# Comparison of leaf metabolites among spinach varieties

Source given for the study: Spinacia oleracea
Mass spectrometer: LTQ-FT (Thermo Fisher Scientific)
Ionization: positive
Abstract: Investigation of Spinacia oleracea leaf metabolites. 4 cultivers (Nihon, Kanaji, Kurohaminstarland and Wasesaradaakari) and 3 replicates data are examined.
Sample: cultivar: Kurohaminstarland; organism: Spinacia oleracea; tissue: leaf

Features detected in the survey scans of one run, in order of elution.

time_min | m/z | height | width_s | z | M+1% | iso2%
45.04 | 753.527 | 7.9e3 | 15 | - | - | -
45.04 | 622.275 | 7.8e3 | 13 | - | - | -
45.04 | 361.092 | 5.9e3 | 13 | - | - | -
45.04 | 955.645 | 5.7e3 | 26 | - | - | -
45.04 | 390.787 | 5.4e3 | 19 | - | - | -
45.07 | 644.592 | 8.5e3 | 23 | - | - | -
45.07 | 304.641 | 8.1e3 | 25 | - | - | -
45.07 | 780.450 | 3.9e3 | 11 | - | - | -
45.10 | 380.026 | 4.4e3 | 33 | - | - | -
45.15 | 756.554 | 1.0e4 | 23 | - | - | -
45.15 | 750.481 | 8.4e3 | 13 | - | - | -
45.15 | 609.311 | 4.1e3 | 20 | - | - | -
45.18 | 553.261 | 8.6e3 | 18 | - | - | -
45.21 | 143.118 | 6.3e3 | 8 | - | - | -
45.21 | 236.178 | 4.3e3 | 16 | - | - | -
45.23 | 235.165 | 7.0e3 | 14 | - | - | -
45.26 | 617.420 | 1.6e4 | 63 | - | - | -
45.26 | 379.286 | 1.3e4 | 16 | 2 | 64 | -
45.26 | 379.291 | 7.0e3 | 15 | - | - | -
45.26 | 236.182 | 5.4e3 | 11 | - | - | -
45.29 | 730.540 | 6.3e3 | 16 | - | - | -
45.29 | 189.018 | 6.2e3 | 19 | - | - | -
45.31 | 469.354 | 2.4e4 | 133 | - | - | -
45.31 | 327.271 | 6.6e3 | 8 | - | - | -
45.34 | 609.264 | 1.6e4 | 15 | - | - | -
45.37 | 236.184 | 3.5e4 | 18 | - | - | -
45.37 | 768.554 | 8.0e3 | 45 | - | - | -
45.39 | 751.510 | 3.6e4 | 61 | 1 | 23 | -
45.39 | 750.535 | 5.4e3 | 11 | - | - | -
45.42 | 601.408 | 1.9e4 | 26 | - | - | -
45.42 | 712.499 | 8.5e3 | 105 | - | - | -
45.42 | 300.713 | 8.1e3 | 16 | - | - | -
45.42 | 280.248 | 5.6e3 | 11 | - | - | -
45.45 | 622.274 | 1.1e4 | 31 | - | - | -
45.48 | 660.423 | 2.2e4 | 10 | - | - | -
45.48 | 1141.655 | 1.3e4 | 18 | - | - | -
45.48 | 470.357 | 9.3e3 | 55 | - | - | -
45.48 | 394.316 | 9.2e3 | 29 | - | - | -
45.50 | 603.432 | 2.6e4 | 45 | - | - | -
45.50 | 235.177 | 1.7e4 | 24 | - | - | -
45.50 | 540.621 | 7.6e3 | 16 | - | - | -
45.53 | 236.184 | 3.7e4 | 11 | - | - | -
45.53 | 304.641 | 8.8e3 | 18 | - | - | -
45.53 | 380.041 | 4.5e3 | 34 | - | - | -
45.56 | 266.232 | 1.9e4 | 11 | - | - | -
45.56 | 379.286 | 1.3e4 | 19 | - | - | -
45.56 | 142.097 | 1.2e4 | 42 | - | - | -
45.58 | 781.543 | 4.5e4 | 18 | - | - | -
45.58 | 810.880 | 1.1e4 | 80 | - | - | -
45.58 | 837.550 | 7.8e3 | 44 | - | - | -
45.58 | 235.165 | 6.3e3 | 15 | - | - | -
45.58 | 785.573 | 5.7e3 | 16 | - | - | -
45.61 | 601.435 | 2.1e4 | 36 | 1 | 52 | -
45.61 | 666.604 | 9.1e3 | 18 | - | - | -
45.61 | 1388.826 | 6.6e3 | 26 | - | - | -
45.61 | 758.512 | 4.9e3 | 15 | - | - | -
45.64 | 1102.772 | 4.7e3 | 15 | - | - | -
45.66 | 583.414 | 3.9e4 | 11 | 1 | 39 | -
45.66 | 602.412 | 8.8e3 | 32 | - | - | -
45.69 | 750.479 | 6.7e3 | 27 | - | - | -
45.69 | 781.495 | 4.4e3 | 21 | - | - | -
45.72 | 783.556 | 9.4e3 | 10 | - | - | -
45.72 | 810.433 | 8.4e3 | 82 | - | - | -
45.72 | 1133.742 | 8.3e3 | 23 | - | - | -
45.72 | 1366.842 | 7.6e3 | 13 | - | - | -
45.72 | 693.449 | 7.5e3 | 64 | - | - | -
45.75 | 650.439 | 1.7e4 | 36 | - | - | -
45.75 | 711.495 | 1.6e4 | 79 | - | - | -
45.75 | 390.278 | 1.5e4 | 31 | - | - | -
45.75 | 551.351 | 8.9e3 | 50 | 2 | 51 | -
45.75 | 390.284 | 6.9e3 | 19 | - | - | -
45.75 | 188.019 | 6.6e3 | 15 | - | - | -
45.75 | 143.118 | 6.0e3 | 29 | - | - | -
45.75 | 189.018 | 5.9e3 | 18 | - | - | -
45.77 | 752.523 | 8.6e3 | 16 | - | - | -
45.77 | 811.381 | 5.7e3 | 66 | - | - | -
45.80 | 391.285 | 6.6e3 | 13 | - | - | -
45.80 | 768.553 | 5.7e3 | 10 | - | - | -
45.83 | 266.232 | 2.1e4 | 15 | - | - | -
45.83 | 304.641 | 8.2e3 | 19 | - | - | -
45.85 | 236.184 | 3.4e4 | 16 | - | - | -
45.85 | 1125.686 | 9.6e3 | 68 | - | - | -
45.88 | 540.947 | 4.8e4 | 184 | - | - | -
45.88 | 612.208 | 5.1e3 | 32 | - | - | -
45.88 | 379.788 | 4.7e3 | 8 | - | - | -
45.93 | 778.523 | 5.8e3 | 23 | - | - | -
45.96 | 730.529 | 8.9e3 | 42 | - | - | -
45.96 | 142.097 | 8.7e3 | 32 | - | - | -
45.96 | 327.271 | 7.1e3 | 38 | - | - | -
45.96 | 189.018 | 5.4e3 | 31 | - | - | -
45.99 | 379.286 | 1.2e4 | 29 | - | - | -
45.99 | 394.321 | 9.0e3 | 18 | - | - | -
46.01 | 644.592 | 5.4e3 | 16 | - | - | -
46.01 | 380.023 | 4.7e3 | 8 | - | - | -
46.04 | 236.179 | 5.0e3 | 13 | - | - | -
46.07 | 768.555 | 7.1e3 | 13 | - | - | -
46.12 | 249.206 | 7.0e3 | 16 | - | - | -
46.12 | 855.503 | 6.1e3 | 13 | - | - | -
46.12 | 1388.828 | 5.6e3 | 13 | - | - | -
46.12 | 778.502 | 4.9e3 | 29 | - | - | -
46.15 | 608.268 | 7.2e3 | 14 | - | - | -
46.18 | 142.097 | 1.2e4 | 29 | - | - | -
46.18 | 672.424 | 1.1e4 | 14 | - | - | -
46.20 | 391.286 | 1.0e4 | 27 | - | - | -
46.20 | 1133.740 | 7.3e3 | 18 | - | - | -
46.23 | 390.279 | 8.9e3 | 17 | - | - | -
46.31 | 188.020 | 7.6e3 | 14 | - | - | -
46.31 | 253.086 | 7.5e3 | 16 | - | - | -
46.31 | 359.076 | 6.9e3 | 8 | - | - | -
46.33 | 376.031 | 1.9e4 | 72 | - | - | -
46.33 | 783.590 | 1.3e4 | 35 | - | - | -
46.33 | 361.092 | 7.0e3 | 27 | - | - | -
46.33 | 740.498 | 5.0e3 | 13 | - | - | -
46.36 | 609.264 | 1.7e4 | 64 | - | - | -
46.36 | 727.364 | 9.0e3 | 22 | - | - | -
46.41 | 1214.785 | 8.1e3 | 11 | - | - | -
46.44 | 376.031 | 1.6e4 | 13 | - | - | -
46.47 | 624.388 | 1.0e4 | 6 | - | - | -
46.47 | 565.413 | 5.2e3 | 16 | - | - | -
46.49 | 565.404 | 4.9e4 | 13 | 1 | 49 | -
46.49 | 266.232 | 2.2e4 | 54 | - | - | -
46.49 | 602.411 | 9.7e3 | 11 | - | - | -
46.49 | 378.046 | 6.0e3 | 14 | - | - | -
46.52 | 783.559 | 2.7e4 | 25 | - | - | -
46.52 | 553.261 | 1.0e4 | 20 | - | - | -
46.52 | 551.351 | 8.7e3 | 28 | - | - | -
46.52 | 540.599 | 7.9e3 | 41 | - | - | -
46.52 | 781.575 | 6.3e3 | 11 | - | - | -
46.52 | 379.287 | 5.2e3 | 19 | - | - | -
46.52 | 345.282 | 5.1e3 | 9 | - | - | -
46.52 | 570.324 | 4.8e3 | 20 | - | - | -
46.52 | 728.501 | 3.9e3 | 17 | - | - | -
46.55 | 541.282 | 2.1e4 | 45 | - | - | -
46.55 | 842.564 | 6.6e3 | 19 | - | - | -
46.55 | 612.209 | 6.3e3 | 23 | - | - | -
46.57 | 391.288 | 1.6e4 | 9 | - | - | -
46.57 | 1495.713 | 1.3e4 | 28 | - | - | -
46.57 | 188.020 | 8.4e3 | 11 | - | - | -
46.57 | 1100.715 | 6.9e3 | 33 | - | - | -
46.57 | 392.300 | 6.6e3 | 22 | - | - | -
46.57 | 188.017 | 6.2e3 | 16 | - | - | -
46.57 | 784.508 | 6.2e3 | 13 | - | - | -
46.57 | 1215.787 | 5.1e3 | 14 | - | - | -
46.60 | 609.264 | 1.8e4 | 39 | - | - | -
46.60 | 352.244 | 9.0e3 | 27 | - | - | -
46.60 | 394.329 | 8.2e3 | 17 | - | - | -
46.62 | 378.028 | 1.2e4 | 25 | - | - | -
46.62 | 143.118 | 7.1e3 | 41 | - | - | -
46.68 | 376.031 | 1.8e4 | 11 | - | - | -
46.70 | 1071.905 | 2.1e4 | 12 | 3 | 108 | -
46.70 | 188.019 | 9.0e3 | 17 | - | - | -
46.70 | 189.018 | 8.8e3 | 47 | - | - | -
46.70 | 1394.867 | 7.5e3 | 25 | - | - | -
46.73 | 1111.129 | 8.1e3 | 14 | - | - | -
46.75 | 601.435 | 3.0e4 | 20 | 1 | 51 | -
46.75 | 601.408 | 2.7e4 | 34 | 1 | 43 | -
46.75 | 376.031 | 1.7e4 | 9 | - | - | -
46.75 | 601.444 | 1.1e4 | 29 | - | - | -
46.75 | 142.097 | 1.0e4 | 43 | - | - | -
46.75 | 782.619 | 7.3e3 | 21 | - | - | -
46.75 | 235.159 | 4.6e3 | 9 | - | - | -
46.78 | 300.714 | 1.1e4 | 18 | - | - | -
46.78 | 249.206 | 1.0e4 | 44 | - | - | -
46.78 | 249.181 | 1.0e4 | 38 | - | - | -
46.78 | 1097.874 | 7.3e3 | 11 | - | - | -
46.78 | 1118.662 | 3.9e3 | 11 | - | - | -
46.80 | 583.415 | 2.8e4 | 12 | 1 | 57 | -
46.80 | 376.042 | 2.3e4 | 9 | - | - | -
46.80 | 646.380 | 1.3e4 | 9 | - | - | -
46.80 | 392.275 | 5.2e3 | 12 | - | - | -
46.83 | 599.410 | 1.8e4 | 50 | - | - | -
46.83 | 300.715 | 8.5e3 | 15 | - | - | -
46.83 | 786.527 | 5.3e3 | 15 | - | - | -
46.83 | 781.577 | 4.8e3 | 11 | - | - | -
46.85 | 740.538 | 6.2e3 | 21 | - | - | -
46.88 | 391.286 | 2.4e4 | 24 | - | - | -
46.88 | 235.179 | 1.8e4 | 20 | - | - | -
46.88 | 636.435 | 1.2e4 | 67 | - | - | -
46.88 | 601.390 | 7.9e3 | 18 | - | - | -
46.88 | 602.446 | 7.3e3 | 23 | - | - | -
46.88 | 300.709 | 5.4e3 | 18 | - | - | -
46.90 | 392.294 | 1.9e4 | 21 | - | - | -
46.90 | 1391.848 | 1.0e4 | 62 | - | - | -
46.90 | 782.478 | 6.6e3 | 23 | - | - | -
46.90 | 784.488 | 5.2e3 | 24 | - | - | -
46.90 | 784.471 | 5.2e3 | 12 | - | - | -
46.93 | 618.424 | 1.8e4 | 34 | - | - | -
46.93 | 235.165 | 1.4e4 | 11 | - | - | -
46.93 | 249.181 | 1.4e4 | 9 | - | - | -
46.93 | 1214.785 | 9.9e3 | 21 | 1 | 86 | -
46.93 | 1218.775 | 7.3e3 | 11 | - | - | -
46.93 | 284.295 | 7.2e3 | 12 | - | - | -
46.93 | 469.323 | 4.6e3 | 14 | - | - | -
46.96 | 811.379 | 5.7e3 | 12 | - | - | -
46.98 | 1094.709 | 5.2e4 | 11 | 1 | 53 | 18
46.98 | 635.431 | 3.2e4 | 32 | - | - | -
46.98 | 547.857 | 2.5e4 | 9 | - | - | -
46.98 | 810.435 | 6.5e3 | 20 | - | - | -
46.98 | 392.273 | 4.8e3 | 18 | - | - | -
47.03 | 376.042 | 2.3e4 | 6 | - | - | -
47.03 | 788.599 | 6.9e3 | 23 | - | - | -
47.06 | 1390.845 | 1.5e4 | 40 | - | - | -
47.06 | 621.271 | 5.2e3 | 8 | - | - | -
47.08 | 741.526 | 2.7e4 | 81 | - | - | -
47.08 | 376.031 | 2.1e4 | 26 | - | - | -
47.08 | 378.028 | 1.5e4 | 47 | - | - | -
47.08 | 392.298 | 1.1e4 | 8 | - | - | -
47.08 | 610.268 | 6.9e3 | 67 | - | - | -
47.08 | 782.619 | 6.3e3 | 6 | - | - | -
47.11 | 717.527 | 3.8e4 | 89 | - | - | -
47.11 | 392.294 | 3.0e4 | 14 | - | - | -
47.11 | 1393.866 | 2.2e4 | 58 | 1 | 55 | -
47.11 | 391.286 | 1.8e4 | 12 | 2 | 61 | -
47.11 | 810.936 | 5.7e3 | 12 | - | - | -
47.14 | 188.017 | 4.2e3 | 11 | - | - | -
47.16 | 394.322 | 1.6e4 | 6 | - | - | -
47.19 | 726.360 | 2.3e4 | 93 | 1 | 32 | -
47.19 | 1125.683 | 9.1e3 | 8 | - | - | -
47.21 | 718.530 | 8.5e3 | 59 | - | - | -
47.24 | 783.558 | 3.5e4 | 9 | - | - | -
47.24 | 391.286 | 2.0e4 | 22 | - | - | -
47.24 | 266.233 | 1.8e4 | 42 | - | - | -
47.27 | 716.498 | 8.3e3 | 45 | - | - | -
47.32 | 236.178 | 5.9e3 | 24 | - | - | -
47.34 | 1139.654 | 4.3e4 | 213 | - | - | -
47.34 | 279.159 | 1.2e4 | 22 | - | - | -
47.34 | 540.621 | 6.7e3 | 11 | - | - | -
47.37 | 1392.861 | 2.7e4 | 52 | - | - | -
47.37 | 376.031 | 2.1e4 | 22 | - | - | -
47.37 | 1214.784 | 1.4e4 | 30 | - | - | -
47.37 | 788.598 | 6.2e3 | 11 | - | - | -
47.40 | 901.665 | 1.2e4 | 47 | - | - | -
47.40 | 784.634 | 1.2e4 | 42 | - | - | -
47.40 | 1103.703 | 8.3e3 | 32 | - | - | -
47.43 | 391.275 | 1.5e4 | 55 | - | - | -
47.43 | 249.181 | 1.2e4 | 30 | - | - | -
47.45 | 810.400 | 1.3e4 | 21 | - | - | -
47.45 | 235.177 | 1.2e4 | 17 | - | - | -
47.45 | 758.541 | 4.3e3 | 8 | - | - | -
47.51 | 249.206 | 1.1e4 | 10 | - | - | -
47.51 | 378.046 | 8.5e3 | 18 | - | - | -
47.53 | 758.590 | 5.3e3 | 11 | - | - | -
47.56 | 1140.657 | 3.2e4 | 179 | - | - | -
47.56 | 658.408 | 1.1e4 | 13 | - | - | -
47.56 | 1218.780 | 8.3e3 | 13 | - | - | -
47.56 | 667.609 | 5.8e3 | 8 | - | - | -
47.59 | 726.361 | 2.3e4 | 36 | - | - | -
47.59 | 784.508 | 1.0e4 | 41 | - | - | -
47.61 | 391.286 | 2.6e4 | 23 | - | - | -
47.61 | 376.031 | 2.4e4 | 16 | - | - | -
47.61 | 381.036 | 2.3e4 | 72 | - | - | -
47.61 | 378.029 | 2.2e4 | 16 | - | - | -
47.61 | 698.449 | 1.6e4 | 21 | - | - | -
47.61 | 1094.861 | 9.5e3 | 16 | - | - | -
47.61 | 394.318 | 8.2e3 | 11 | - | - | -
47.61 | 392.789 | 7.4e3 | 30 | - | - | -
47.64 | 376.042 | 4.1e4 | 22 | - | - | -
47.66 | 764.520 | 4.2e4 | 10 | - | - | -
47.66 | 392.302 | 3.1e4 | 15 | - | - | -
47.66 | 261.533 | 1.6e4 | 30 | - | - | -
47.66 | 142.097 | 1.1e4 | 16 | - | - | -
47.69 | 782.603 | 2.8e4 | 68 | - | - | -
47.69 | 676.457 | 1.4e4 | 16 | - | - | -
47.69 | 1120.735 | 1.3e4 | 20 | - | - | -
47.69 | 729.491 | 7.2e3 | 11 | - | - | -
47.69 | 782.632 | 7.0e3 | 16 | - | - | -
47.72 | 811.422 | 3.3e4 | 14 | - | - | -
47.72 | 235.165 | 2.2e4 | 23 | - | - | -
47.72 | 618.425 | 2.1e4 | 51 | - | - | -
47.72 | 382.030 | 1.7e4 | 97 | - | - | -
47.72 | 352.245 | 1.5e4 | 13 | - | - | -
47.72 | 755.544 | 1.4e4 | 33 | - | - | -
47.72 | 786.467 | 1.2e4 | 51 | - | - | -
47.72 | 780.574 | 1.0e4 | 62 | - | - | -
47.72 | 380.026 | 6.4e3 | 33 | - | - | -
47.72 | 1139.729 | 5.9e3 | 14 | - | - | -
47.75 | 391.279 | 1.3e4 | 68 | - | - | -
47.75 | 1183.671 | 1.3e4 | 14 | 2 | 108 | -
47.75 | 391.790 | 1.0e4 | 17 | - | - | -
47.75 | 249.206 | 7.5e3 | 12 | - | - | -
47.77 | 1132.746 | 1.8e4 | 17 | - | - | -
47.77 | 188.019 | 1.3e4 | 15 | - | - | -
47.77 | 784.650 | 1.0e4 | 33 | - | - | -
47.79 | 783.593 | 2.9e4 | 32 | - | - | -
47.79 | 785.464 | 2.4e4 | 71 | - | - | -
47.79 | 609.263 | 1.8e4 | 18 | 1 | 37 | -
47.79 | 765.505 | 1.2e4 | 12 | - | - | -
47.79 | 392.275 | 7.5e3 | 33 | - | - | -
47.82 | 617.421 | 5.7e4 | 65 | - | - | -
47.82 | 393.230 | 3.1e4 | 20 | 2 | 62 | -
47.82 | 785.526 | 2.7e4 | 51 | - | - | -
47.82 | 391.274 | 1.5e4 | 34 | - | - | -
47.82 | 1140.740 | 1.3e4 | 10 | - | - | -
47.82 | 785.495 | 8.9e3 | 17 | - | - | -
47.84 | 379.039 | 5.1e4 | 18 | - | - | -
47.84 | 583.416 | 3.4e4 | 10 | 1 | 55 | -
47.84 | 391.288 | 2.5e4 | 43 | - | - | -
47.84 | 1123.544 | 1.3e4 | 31 | - | - | -
47.84 | 754.526 | 5.7e3 | 10 | - | - | -
47.87 | 754.541 | 3.6e4 | 52 | - | - | -
47.87 | 378.041 | 3.4e4 | 7 | - | - | -
47.87 | 392.284 | 2.5e4 | 69 | - | - | -
47.87 | 783.608 | 1.8e4 | 26 | - | - | -
47.87 | 1495.713 | 1.5e4 | 99 | - | - | -
47.87 | 770.493 | 1.2e4 | 58 | - | - | -
47.89 | 376.050 | 8.6e3 | 29 | - | - | -
47.92 | 392.804 | 1.2e4 | 26 | - | - | -
47.92 | 1101.672 | 9.1e3 | 12 | - | - | -
47.94 | 376.042 | 4.3e4 | 12 | - | - | -
47.94 | 766.982 | 2.5e4 | 58 | - | - | -
47.94 | 188.019 | 1.0e4 | 13 | - | - | -
47.97 | 1355.789 | 5.6e4 | 55 | - | - | -
47.97 | 1056.813 | 2.7e4 | 15 | 1 | 62 | -
47.97 | 1287.182 | 1.5e4 | 38 | - | - | -
47.97 | 1496.021 | 1.4e4 | 37 | - | - | -
47.97 | 599.411 | 1.3e4 | 37 | - | - | -
47.97 | 391.295 | 1.1e4 | 26 | - | - | -
47.97 | 292.730 | 1.1e4 | 30 | - | - | -
47.99 | 601.437 | 3.5e4 | 18 | - | - | -
47.99 | 784.668 | 6.6e3 | 31 | - | - | -
48.02 | 767.483 | 1.5e4 | 24 | - | - | -
48.02 | 1356.742 | 8.8e3 | 28 | - | - | -
48.02 | 1355.888 | 5.8e3 | 7 | - | - | -
48.04 | 784.523 | 5.0e4 | 88 | - | - | -
48.04 | 1096.877 | 4.2e4 | 40 | 1 | 79 | -
48.04 | 784.500 | 1.2e4 | 45 | - | - | -
48.04 | 728.526 | 1.1e4 | 7 | - | - | -
48.06 | 764.519 | 4.8e4 | 18 | - | - | -
48.06 | 769.488 | 2.6e4 | 71 | - | - | -
48.06 | 392.288 | 2.5e4 | 49 | 2 | 32 | -
48.06 | 335.258 | 1.7e4 | 16 | - | - | -
48.06 | 626.470 | 9.5e3 | 13 | - | - | -
48.09 | 729.497 | 3.2e4 | 31 | 1 | 46 | -
48.09 | 373.753 | 1.1e4 | 10 | - | - | -
48.09 | 780.540 | 9.6e3 | 6 | - | - | -
48.11 | 601.408 | 3.0e4 | 27 | - | - | -
48.11 | 1125.544 | 1.3e4 | 16 | - | - | -
48.11 | 784.473 | 8.0e3 | 31 | - | - | -
48.11 | 749.484 | 6.7e3 | 18 | - | - | -
48.14 | 300.714 | 1.3e4 | 21 | - | - | -
48.14 | 785.504 | 5.7e3 | 28 | - | - | -
48.16 | 792.565 | 2.1e4 | 35 | - | - | -
48.16 | 742.541 | 1.8e4 | 90 | - | - | -
48.16 | 1286.178 | 1.5e4 | 41 | - | - | -
48.16 | 785.488 | 1.1e4 | 13 | - | - | -
48.16 | 786.527 | 1.0e4 | 34 | - | - | -
48.16 | 380.026 | 8.0e3 | 16 | - | - | -
48.19 | 1101.702 | 5.6e4 | 93 | 1 | 65 | -
48.19 | 864.586 | 5.5e4 | 32 | 1 | 50 | -
48.19 | 1494.011 | 3.2e4 | 38 | 1 | 78 | -
48.19 | 1122.541 | 2.4e4 | 25 | - | - | -
48.19 | 381.036 | 1.9e4 | 68 | - | - | -
48.19 | 1493.959 | 1.9e4 | 35 | 1 | 120 | -
48.19 | 335.258 | 1.6e4 | 24 | - | - | -
48.19 | 602.411 | 1.1e4 | 29 | - | - | -
48.19 | 392.789 | 1.0e4 | 43 | - | - | -
48.19 | 292.723 | 8.9e3 | 27 | - | - | -
48.19 | 778.515 | 8.7e3 | 24 | - | - | -
48.21 | 1356.792 | 4.4e4 | 55 | 1 | 62 | -
48.21 | 567.442 | 3.3e4 | 31 | 1 | 33 | -
48.21 | 909.562 | 2.1e4 | 31 | 1 | 58 | -
48.21 | 1124.539 | 1.8e4 | 25 | - | - | -
48.21 | 307.227 | 1.7e4 | 31 | - | - | -
48.21 | 1094.860 | 1.6e4 | 27 | - | - | -
48.21 | 834.578 | 1.5e4 | 31 | - | - | -
48.21 | 391.279 | 1.1e4 | 27 | - | - | -
48.21 | 785.641 | 1.0e4 | 24 | - | - | -
48.24 | 1083.692 | 1.9e4 | 18 | 1 | 74 | -
48.24 | 391.288 | 1.7e4 | 30 | - | - | -
48.24 | 373.754 | 1.2e4 | 15 | - | - | -
48.24 | 778.567 | 1.1e4 | 45 | - | - | -
48.24 | 394.323 | 1.1e4 | 21 | - | - | -
48.24 | 747.551 | 7.1e3 | 18 | - | - | -
48.24 | 764.471 | 4.8e3 | 16 | - | - | -
48.24 | 380.012 | 4.1e3 | 10 | - | - | -
48.26 | 601.441 | 3.0e4 | 6 | - | - | -
48.26 | 764.505 | 2.7e4 | 21 | - | - | -
48.26 | 806.545 | 1.9e4 | 24 | - | - | -
48.26 | 261.532 | 1.1e4 | 16 | - | - | -
48.26 | 292.732 | 9.7e3 | 28 | - | - | -
48.26 | 793.570 | 8.6e3 | 15 | - | - | -
48.26 | 376.051 | 5.4e3 | 22 | - | - | -
48.29 | 766.480 | 2.6e4 | 12 | - | - | -
48.29 | 817.562 | 2.5e4 | 29 | - | - | -
48.29 | 292.727 | 2.1e4 | 44 | - | - | -
48.29 | 831.577 | 1.5e4 | 31 | - | - | -
48.29 | 1095.865 | 1.2e4 | 24 | - | - | -
48.29 | 784.476 | 9.9e3 | 10 | - | - | -
48.29 | 1101.668 | 9.2e3 | 9 | - | - | -
48.31 | 782.590 | 4.7e4 | 30 | - | - | -
48.31 | 786.496 | 1.5e4 | 19 | - | - | -
48.31 | 711.499 | 1.5e4 | 34 | 1 | 68 | -
48.31 | 1140.238 | 1.3e4 | 27 | - | - | -
48.31 | 1355.742 | 9.8e3 | 21 | - | - | -
48.31 | 767.543 | 8.0e3 | 19 | - | - | -
48.34 | 1103.710 | 1.4e4 | 51 | - | - | -
48.34 | 784.492 | 1.4e4 | 60 | - | - | -
48.34 | 788.601 | 1.4e4 | 15 | - | - | -
48.34 | 391.790 | 1.1e4 | 13 | - | - | -
48.34 | 188.019 | 1.0e4 | 24 | - | - | -
